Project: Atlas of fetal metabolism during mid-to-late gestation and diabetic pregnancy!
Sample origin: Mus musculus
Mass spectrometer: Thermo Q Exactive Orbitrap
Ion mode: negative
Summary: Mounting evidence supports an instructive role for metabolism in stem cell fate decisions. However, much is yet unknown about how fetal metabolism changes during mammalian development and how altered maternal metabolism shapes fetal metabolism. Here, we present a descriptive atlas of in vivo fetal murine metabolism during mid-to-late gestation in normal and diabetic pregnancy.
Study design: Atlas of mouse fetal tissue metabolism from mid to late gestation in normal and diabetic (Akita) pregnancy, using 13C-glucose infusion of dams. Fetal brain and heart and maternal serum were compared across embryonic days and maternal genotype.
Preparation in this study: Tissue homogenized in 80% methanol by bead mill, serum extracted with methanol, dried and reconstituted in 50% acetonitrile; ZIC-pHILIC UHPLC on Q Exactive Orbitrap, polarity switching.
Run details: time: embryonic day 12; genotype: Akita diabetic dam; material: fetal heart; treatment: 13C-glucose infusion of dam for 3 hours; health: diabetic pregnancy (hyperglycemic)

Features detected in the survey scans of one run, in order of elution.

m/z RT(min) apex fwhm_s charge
119.0333 4.51 2.0e5 51 -
281.0977 4.51 1.5e5 13 -
302.0343 4.51 5.2e4 19 -
92.0367 4.51 4.4e4 45 -
130.0904 4.51 2.9e4 26 -
309.0667 4.51 2.3e4 13 -
213.0114 4.51 2.1e4 29 -
179.9570 4.51 2.1e4 13 -
220.0073 4.51 2.1e4 19 -
448.1737 4.51 2.0e4 45 -
342.1203 4.51 1.9e4 13 -
131.0827 4.51 1.8e4 29 -
185.0915 4.51 1.6e4 35 -
259.1175 4.51 1.5e4 51 -
280.0774 4.56 1.4e5 22 1
220.0916 4.56 1.0e5 29 1
236.9785 4.56 9.6e4 19 -
101.9792 4.56 5.0e4 29 -
209.9475 4.56 4.5e4 13 -
130.1027 4.56 4.4e4 32 -
235.9522 4.56 4.1e4 32 -
350.0798 4.56 4.1e4 13 -
444.1965 4.56 4.0e4 38 -
358.0522 4.56 3.9e4 13 -
265.1030 4.56 3.2e4 16 -
271.0767 4.56 2.8e4 22 -
145.9690 4.56 2.3e4 25 -
148.9686 4.56 2.3e4 22 -
231.1224 4.56 2.0e4 64 -
484.1619 4.56 2.0e4 16 -
275.0703 4.56 1.7e4 16 -
130.9906 4.56 1.7e4 16 -
180.0286 4.56 1.6e4 29 -
239.0508 4.56 1.4e4 29 -
186.9568 4.56 1.4e4 13 -
147.9614 4.56 1.4e4 13 -
143.9898 4.56 1.3e4 19 -
291.0393 4.56 1.2e4 22 -
160.0962 4.62 1.6e5 35 1
152.0084 4.62 1.5e5 25 -
